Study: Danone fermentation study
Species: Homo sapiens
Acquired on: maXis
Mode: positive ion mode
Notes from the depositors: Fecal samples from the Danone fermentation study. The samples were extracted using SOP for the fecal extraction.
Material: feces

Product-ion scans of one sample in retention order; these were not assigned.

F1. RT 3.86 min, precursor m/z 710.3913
150.1073 92
247.1241 69
261.1109 92
293.1256 197
327.1714 127
342.1978 74
365.1353 279
367.2088 76
386.1878 136
398.1881 70
400.1992 103
458.2068 160
459.2112 211
460.2211 459
461.2245 102
511.2755 81
584.2970 151
585.3061 375
586.3101 84
708.3184 102
708.3737 677
710.3897 999

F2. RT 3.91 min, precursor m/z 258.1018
91.0523 23
95.0461 21
105.0334 360
106.0379 35
112.9917 29
160.9941 62
163.0760 566
164.0771 494
165.0783 29
179.0027 81
191.0584 41
197.0131 148
202.0916 26
205.0402 28
211.0243 23
215.0236 241
216.0247 36
238.0890 32
239.1666 24
240.1333 58
249.1084 28
258.1008 999

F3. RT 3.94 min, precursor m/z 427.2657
117.0887 165
118.0939 116
157.1012 79
159.1170 104
175.1309 105
176.1399 122
191.1016 78
192.1452 75
223.1269 75
239.1315 81
293.1894 81
310.1107 75
371.1914 70
389.2859 73
407.2473 72
407.2827 86
410.1466 78
410.3036 75
424.2758 73
425.2527 182
425.3058 144
427.2659 999

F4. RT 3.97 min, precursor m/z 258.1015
105.0323 271
106.0356 34
117.0012 34
117.0919 118
118.0943 42
160.9910 80
163.0753 363
164.0789 340
179.0011 268
191.0568 42
197.0122 437
197.0827 311
198.0149 44
206.0887 202
207.0504 37
209.0667 81
215.0217 563
216.0289 86
233.0254 38
239.1256 75
240.1299 94
258.1013 999

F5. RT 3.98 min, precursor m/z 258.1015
105.0342 219
117.0024 26
117.0915 82
118.0923 46
139.0709 30
145.0700 77
154.0738 54
160.9901 65
163.0744 297
164.0791 286
171.0357 33
179.0004 198
180.0053 41
189.0457 32
197.0120 316
197.0843 245
206.0884 193
209.0661 68
215.0219 464
216.0250 75
240.1311 67
258.1023 999

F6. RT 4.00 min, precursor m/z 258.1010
105.0336 641
106.0362 96
117.0897 294
118.0904 138
124.0508 132
145.0765 91
163.0751 999
164.0781 820
179.0007 132
191.0573 248
197.0132 259
197.0836 242
206.0893 160
206.9771 96
214.0325 94
215.0238 457
216.0287 160
239.1296 124
240.1301 319
245.1169 102
254.0667 129
258.1023 564

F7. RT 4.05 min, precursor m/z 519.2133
261.1118 40
291.0906 26
293.1806 25
306.1118 25
316.0970 165
317.1015 79
318.1031 65
319.0832 40
320.0900 32
322.1064 37
334.1085 999
335.1116 301
336.1144 46
376.1192 55
377.1223 48
394.1283 161
395.1313 62
459.1918 219
460.1958 118
501.2085 66
517.3552 29
519.2130 845

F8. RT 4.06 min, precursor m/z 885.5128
81.0356 36
129.0701 47
147.0782 32
283.1464 47
297.1643 31
343.1644 287
344.1671 83
376.2097 38
392.2330 34
502.2926 47
509.2527 35
510.2644 119
541.2011 52
561.3002 32
564.3950 38
634.3408 45
635.3446 188
636.3477 106
760.4313 207
761.4290 122
883.5084 169
885.5139 999

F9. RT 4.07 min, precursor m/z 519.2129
261.1099 27
316.0967 59
317.1019 65
318.0716 30
319.0811 45
334.1084 764
335.1112 121
336.1161 29
337.1108 27
376.1162 35
394.1303 133
395.1302 29
459.1902 234
460.1939 65
465.2968 15
501.1984 73
502.2086 20
516.3622 17
517.2838 26
517.3251 25
519.2125 999

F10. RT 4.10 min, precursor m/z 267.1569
132.9957 56
152.1136 65
167.0737 69
175.0868 58
193.8552 65
197.0206 60
199.8979 106
205.1266 60
213.0891 69
214.0253 56
215.0208 60
217.9647 49
221.1651 49
222.1835 78
223.1247 77
233.1163 56
237.1309 67
249.1510 106
250.1812 95
256.1185 69
260.1623 80
267.1565 999

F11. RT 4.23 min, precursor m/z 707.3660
271.1728 100
299.1369 166
323.1546 114
324.1532 119
343.1732 88
344.1771 93
365.0326 109
365.1371 711
366.1372 266
367.1559 93
369.2294 155
385.1925 93
387.1795 107
395.2340 107
480.2567 112
487.4763 112
522.2509 183
564.2678 193
582.1991 93
582.2851 121
705.3100 107
707.3615 999

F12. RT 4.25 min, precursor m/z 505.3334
86.0031 33
120.0822 30
121.1020 32
131.0885 45
145.1041 45
160.1162 31
199.0576 32
219.1747 32
245.1470 38
287.1644 37
303.1767 34
320.1794 30
331.2202 34
391.2209 37
443.3074 30
451.3173 35
488.3017 33
491.2883 32
502.3154 46
503.1859 45
503.3006 122
505.3367 999

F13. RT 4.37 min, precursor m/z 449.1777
213.1640 44
221.1388 48
241.1945 47
245.1388 68
259.1563 52
265.1980 37
323.2339 38
333.0946 145
359.2531 41
361.2781 46
397.3126 55
413.3055 74
415.3038 38
429.2457 46
429.2775 44
430.2538 43
433.2785 44
433.3393 82
447.2239 46
447.2773 60
447.3597 57
449.1808 999

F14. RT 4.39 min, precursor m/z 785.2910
81.0328 73
169.0797 54
174.0907 72
177.0904 71
202.0851 128
246.0797 59
270.0737 77
304.1177 133
312.0896 56
328.0774 60
330.0990 435
331.0992 173
337.1073 92
455.1767 92
463.1079 113
470.2854 61
473.3304 71
642.1877 75
660.2099 822
661.2086 269
662.2133 76
785.2891 999

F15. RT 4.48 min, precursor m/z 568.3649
117.0709 45
145.0663 22
162.0911 86
163.0783 40
180.1034 91
183.1157 32
185.1326 21
197.1322 32
211.1453 22
243.1412 78
244.1419 21
307.2418 56
335.2394 50
336.2408 26
337.1092 34
353.2485 52
354.2494 24
550.3493 62
551.3488 38
565.3704 79
566.3517 182
568.3642 999

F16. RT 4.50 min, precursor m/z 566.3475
117.0699 86
145.0640 76
162.0901 232
180.1011 277
195.1204 89
197.1335 106
199.1450 129
213.1621 82
239.1857 81
243.1381 286
249.1697 76
323.2343 132
335.2361 153
351.2430 171
353.2414 88
359.1983 125
365.1378 92
369.2403 141
370.2406 100
563.3546 338
564.3595 241
566.3493 999

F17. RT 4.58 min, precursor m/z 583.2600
185.1294 190
227.1441 186
232.0627 211
242.2828 164
266.1687 164
267.1553 477
267.1972 186
297.1226 999
298.1295 312
299.1380 240
311.1148 190
338.1058 232
365.1324 232
379.2740 169
403.1768 169
451.2250 164
523.2280 202
550.3068 181
580.3591 401
581.2862 312
581.3438 232
581.3759 426

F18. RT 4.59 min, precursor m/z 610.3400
132.1258 68
143.0614 70
145.0691 73
149.1018 63
192.0640 118
227.1036 69
227.1541 72
249.1381 72
260.0874 69
265.1057 66
293.1683 96
325.1590 63
337.0984 162
365.1283 97
369.1675 97
429.1823 125
489.2164 124
549.2356 308
550.2385 180
607.3563 142
607.4142 111
610.3372 999

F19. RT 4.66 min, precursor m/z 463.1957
81.0713 42
139.0737 35
147.1177 49
149.1342 44
151.0746 34
165.0912 43
209.1005 34
251.1214 49
347.1129 52
367.3071 42
373.2116 53
429.2880 35
442.2576 38
443.3183 42
445.2657 67
445.3015 34
460.2781 38
461.2039 45
461.2497 137
461.2843 77
461.3375 42
463.1937 999

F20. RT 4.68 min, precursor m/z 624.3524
138.0559 61
171.1121 118
190.0683 55
206.0853 53
279.1205 64
307.1835 80
309.1979 61
321.2056 63
337.1027 120
378.2035 78
418.1872 54
446.2703 55
465.3352 54
540.0153 95
606.3438 54
621.3463 172
621.3981 74
621.4367 80
622.0266 293
622.3621 118
622.4397 92
624.3617 999

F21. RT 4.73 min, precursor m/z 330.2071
86.0955 40
109.0998 62
112.0737 59
123.0438 110
123.1186 43
129.0742 40
149.0605 597
150.0602 90
163.0774 67
185.0569 36
199.1063 34
201.0553 47
208.1611 40
217.1219 65
243.0678 29
266.1733 32
275.2013 96
293.2104 111
295.2257 72
296.2116 33
311.2231 63
330.2083 999

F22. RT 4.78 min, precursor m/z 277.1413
122.1041 41
123.0797 47
127.1131 53
133.1030 73
147.1183 89
149.1369 42
177.0879 47
183.0785 48
183.1213 48
191.1405 48
202.1362 47
204.1126 42
212.2131 50
215.1305 75
217.1516 50
219.0548 42
223.1689 47
231.0865 50
247.1055 85
247.1359 42
268.1534 64
277.1419 999

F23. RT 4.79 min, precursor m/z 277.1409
91.0573 93
117.0689 61
119.0811 42
121.1044 110
123.0845 64
159.1207 61
163.0885 49
174.0807 54
181.1214 42
198.1004 58
199.0948 54
213.0971 51
214.1554 52
219.1782 45
224.1261 42
246.1057 43
250.1419 51
250.7829 46
254.1428 46
261.2182 49
265.1206 51
277.1406 999

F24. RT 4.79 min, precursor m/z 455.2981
133.1020 70
145.1055 45
155.0791 42
170.0525 43
171.1159 60
181.0845 48
205.1227 43
227.0754 42
239.1116 47
244.2155 60
265.1886 43
325.2123 43
416.3097 45
419.2800 48
435.2909 54
437.2953 42
439.2907 83
453.2008 105
453.2491 53
453.2910 99
453.3245 82
455.2987 999

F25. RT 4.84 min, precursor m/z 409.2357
81.0744 33
83.0866 33
126.0917 42
131.0862 50
145.1033 31
177.1309 45
190.1276 35
196.1263 39
223.1426 30
225.1137 40
303.1479 31
329.2174 45
335.2251 69
371.2599 31
373.2746 37
390.2682 33
390.3027 38
391.2784 52
407.1970 54
407.2581 93
407.3253 36
409.2381 999

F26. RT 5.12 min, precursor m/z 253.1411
95.0846 140
98.0665 73
100.0744 67
108.0877 65
127.1491 73
133.1017 86
138.0455 94
149.0267 59
163.0740 83
183.1405 105
184.0714 81
199.0620 89
209.1515 83
215.0669 70
219.1311 83
233.2125 100
234.1131 121
236.1686 105
241.0686 81
245.1416 83
250.1183 59
253.1404 999

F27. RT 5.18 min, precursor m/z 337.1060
83.0492 10
101.0682 6
119.0718 6
125.0939 13
148.0909 8
149.0613 6
150.8297 7
173.1193 6
194.9701 7
195.1038 7
201.1249 10
204.0176 7
205.1205 6
247.1531 8
273.9259 6
285.1364 6
301.2705 6
307.1584 10
311.1530 7
331.2436 8
335.2204 206
337.1041 999

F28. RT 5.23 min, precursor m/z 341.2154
91.0744 49
93.0689 63
105.0325 164
121.1037 101
131.0809 56
133.0657 95
136.1155 61
144.1119 52
156.0881 43
159.0792 48
163.0762 999
164.0754 44
164.1772 45
165.1365 51
167.0213 45
189.1193 61
194.0723 45
322.2407 60
339.1123 176
339.1877 49
339.2484 215
341.2185 244

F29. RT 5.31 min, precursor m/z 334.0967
105.0333 119
149.0595 999
150.0632 144
197.0116 21
215.0236 21
334.0965 177

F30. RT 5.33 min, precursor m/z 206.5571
77.0377 131
78.0421 72
81.0024 63
105.0331 999
106.0403 66
148.0881 122
150.9866 143
165.1133 204
166.0919 61
179.0029 213
179.0866 59
181.0021 63
182.1227 54
194.9419 57
195.0074 70
195.0550 181
197.0120 426
198.0182 134
199.0152 77
201.9852 68
204.0562 91
205.0571 57

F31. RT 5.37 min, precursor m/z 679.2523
177.0596 22
337.1059 496
338.1085 110
363.1278 26
363.2495 25
364.1174 25
365.0297 21
365.1366 999
366.1401 288
367.1460 63
676.4437 24
677.4456 47

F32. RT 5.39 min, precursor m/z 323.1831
79.0519 99
81.0699 150
93.0704 91
105.0362 80
111.0772 171
117.0623 104
147.1219 126
149.0641 99
150.0639 75
161.0000 78
173.1384 80
191.0432 99
206.9585 115
257.1892 75
265.1166 102
265.1334 118
275.1395 75
303.2288 107
307.2676 96
321.1250 104
321.2372 134
323.1854 999

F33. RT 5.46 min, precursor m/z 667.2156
233.0804 62
337.1049 999
337.2319 22
338.1080 164
339.2481 91
353.0979 145
355.2094 24
373.2245 59
391.2389 23

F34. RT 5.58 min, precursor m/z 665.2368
337.1040 458
338.1106 93
343.3887 25
351.1198 999
352.1248 168
353.1305 35
662.3372 21

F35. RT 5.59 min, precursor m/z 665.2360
149.0603 21
335.1255 27
335.2205 22
337.1048 665
338.1061 197
351.1195 999
352.1238 264
353.1287 23
663.3613 21

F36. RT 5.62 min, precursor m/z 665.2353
331.2447 22
333.2047 33
335.1271 38
337.1052 999
338.1080 245
339.1121 33
351.1206 999
351.2835 21
352.1208 303
353.1435 24
662.4309 23
663.4305 92

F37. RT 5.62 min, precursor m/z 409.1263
81.0707 145
97.1026 75
98.9848 79
109.1017 97
119.0845 133
133.0880 170
149.1337 102
151.0671 83
155.0123 77
156.0761 91
175.1484 87
177.1348 182
298.1186 75
390.3679 75
391.2871 106
392.2933 91
402.7730 85
407.1451 93
407.2120 83
407.2904 85
407.3273 203
409.1275 999

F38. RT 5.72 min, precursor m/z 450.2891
83.0850 34
88.0401 144
95.0879 58
149.0965 47
155.0669 47
175.1126 49
175.1508 32
189.1247 43
194.0470 194
212.0578 116
239.2383 330
240.2414 96
326.2706 999
327.2728 189
341.2858 66
411.3643 36
413.3055 35
433.3314 57
447.2824 39
448.2634 52
448.3329 39
450.2943 127

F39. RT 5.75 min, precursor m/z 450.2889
81.0711 36
88.0381 121
95.0843 35
107.0156 32
109.1083 32
123.1180 48
166.0563 45
195.1361 34
212.0594 126
239.2376 287
240.2368 46
259.0836 42
271.1968 35
280.2629 85
326.2710 999
327.2710 222
328.2661 39
366.2565 35
383.3269 32
448.2722 32
448.3498 35
450.2905 176

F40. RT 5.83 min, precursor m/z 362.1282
105.0336 202
163.0756 999
164.0793 136
362.1295 48

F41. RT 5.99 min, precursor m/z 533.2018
105.0335 126
149.0607 36
163.0750 220
164.0789 39
197.0124 45
215.0247 25
301.1129 46
319.0499 21
362.1286 999
363.1330 118
399.1124 101
503.1358 150
504.1397 50
521.1491 42
531.3698 25

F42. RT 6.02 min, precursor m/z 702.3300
163.0756 324
164.0787 37
343.1546 111
344.1572 25
360.1820 24
365.1369 999
366.1406 36

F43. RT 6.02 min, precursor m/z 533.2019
105.0339 91
160.9913 22
163.0761 188
197.0138 43
215.0232 40
301.1123 34
319.0497 23
362.1291 999
363.1314 96
381.1046 26
399.1135 89
400.1136 27
503.1384 144
504.1429 52
521.1489 55
522.1535 25

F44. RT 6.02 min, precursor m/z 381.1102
84.0459 73
105.0361 203
107.0887 82
119.0874 82
142.0877 91
153.1222 79
154.1285 91
161.1341 142
177.1282 127
261.1751 88
264.2734 324
265.2735 136
269.2010 79
283.2129 85
308.2370 103
345.2696 139
363.3002 79
364.2886 91
365.2770 79
379.3300 285
379.3640 97
381.1113 999

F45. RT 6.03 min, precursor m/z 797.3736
133.0854 27
163.0773 48
164.0768 24
365.1382 434
366.1422 165
453.3209 57
455.2270 999
456.2307 208
457.2193 27
793.4781 160
793.9846 175
794.4809 110
794.9819 46

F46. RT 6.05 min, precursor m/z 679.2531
87.0439 24
89.0593 63
133.0871 82
177.1127 36
337.1053 365
337.2009 21
338.1081 69
355.2283 21
365.1368 999
366.1405 262
367.1402 25

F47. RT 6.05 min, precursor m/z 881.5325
89.0608 76
131.0704 43
133.0856 87
147.0808 38
163.0744 49
165.0943 39
177.0879 34
193.1236 40
221.1368 55
407.2100 34
495.2534 32
541.2625 34
543.3204 33
727.9512 30
839.5000 38
849.4327 33
859.5206 30
878.0453 30
878.4984 40
879.0489 423
879.5593 318
881.5336 999

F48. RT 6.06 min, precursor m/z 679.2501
89.0596 36
133.0825 23
291.2322 23
337.1054 365
338.1070 53
365.0656 20
365.1364 999
366.1400 208
367.1421 28

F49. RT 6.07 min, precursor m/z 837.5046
85.0968 20
87.0430 32
89.0601 50
133.0873 132
165.0876 22
177.1119 34
200.1112 24
247.2030 55
291.2326 59
335.2535 24
365.1351 20
407.2077 26
451.2301 23
794.4414 39
827.0189 27
833.4927 27
833.5383 40
834.0537 43
834.4960 45
835.0233 365
835.5276 325
837.5028 999

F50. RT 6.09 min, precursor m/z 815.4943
85.1022 26
89.0593 77
121.0632 20
133.0853 98
144.0790 16
177.1116 42
221.1394 37
243.1509 27
247.2069 69
265.1681 20
291.2314 39
335.2563 16
407.2048 20
451.2299 26
639.3596 16
772.4328 28
805.5095 17
811.5378 16
812.4819 27
813.0126 475
813.5135 422
815.4901 999

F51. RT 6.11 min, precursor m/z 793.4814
87.0448 22
89.0598 69
121.0637 25
133.0856 99
144.0774 23
177.1120 57
221.1368 23
243.1498 19
247.2065 57
248.2104 19
291.2304 41
363.1779 18
407.2040 21
451.2276 21
782.4874 27
782.9898 32
789.5162 26
790.0327 20
790.4721 22
790.9994 420
791.4995 341
793.4765 999

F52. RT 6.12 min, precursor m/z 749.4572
85.1007 21
87.0427 25
89.0595 95
127.1474 19
133.0853 114
155.0987 21
165.0919 19
175.0972 19
177.1122 94
199.1258 24
221.1387 38
243.1530 29
247.2063 38
265.1657 38
291.2314 41
335.2594 19
738.4588 41
738.9620 35
746.4428 26
746.9720 485
747.4739 432
749.4503 999

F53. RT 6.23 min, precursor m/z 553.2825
89.0591 41
121.0634 21
133.0852 31
177.1133 21
379.1959 18
393.2097 26
407.1887 24
407.2210 20
409.2379 43
421.2034 55
437.2335 22
452.2601 22
465.2313 59
466.2340 24
481.2589 28
509.2536 47
510.2602 28
524.2451 18
525.2844 26
535.2687 19
551.3325 564
553.2812 999

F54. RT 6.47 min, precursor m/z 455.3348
85.1042 15
89.0601 56
97.1023 13
99.1167 13
115.0362 29
133.0868 75
139.0210 12
155.0975 21
167.0903 14
177.1140 36
179.0674 12
199.1255 15
221.1401 22
251.0553 28
269.0665 27
325.1284 29
363.2913 12
437.3362 12
453.2920 416
453.7271 13
453.7937 203
455.3343 999

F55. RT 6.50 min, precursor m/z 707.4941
337.1055 23
338.1111 6
365.1356 34
366.1342 5
703.5313 6
704.4174 6
704.5378 12
705.4767 9
707.4933 999

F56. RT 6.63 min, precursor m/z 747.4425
179.0666 30
259.0334 35
315.0975 35
333.1084 27
389.1706 44
445.2328 999
446.2365 228
447.2421 31

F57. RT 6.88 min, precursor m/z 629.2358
89.0612 17
163.0770 25
177.1169 23
261.1090 131
262.1151 40
287.0896 22
297.2331 13
318.2167 16
325.1989 20
337.1104 35
409.1284 120
410.1293 20
411.1279 23
507.1962 58
609.3917 16
611.4876 14
612.5002 14
614.4342 15
626.4267 41
627.4047 41
627.4453 35
629.2368 999

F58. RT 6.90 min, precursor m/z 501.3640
117.0903 33
119.0868 33
121.0994 34
134.9808 45
137.1319 31
159.1154 60
168.0563 32
175.1136 35
185.1339 51
203.1427 45
207.0692 41
219.0671 32
219.1806 31
221.1492 31
281.1605 35
287.2007 36
289.1938 38
465.3517 36
498.2715 78
498.3265 39
499.2618 36
499.3775 999

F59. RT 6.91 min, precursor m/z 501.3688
87.0467 17
115.0712 16
121.0992 26
187.1470 17
191.1409 17
223.0933 16
234.1870 16
271.2466 16
281.1741 19
379.2562 26
426.6784 25
463.3512 18
465.3466 22
483.3922 24
493.3483 20
498.2796 47
498.3518 23
499.2032 18
499.2524 19
499.3008 37
499.3760 419
501.3747 999

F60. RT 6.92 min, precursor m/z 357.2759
83.0850 25
121.1006 36
163.0761 52
163.1461 25
247.1720 44
261.1811 25
275.1909 25
339.2746 34
355.2834 999
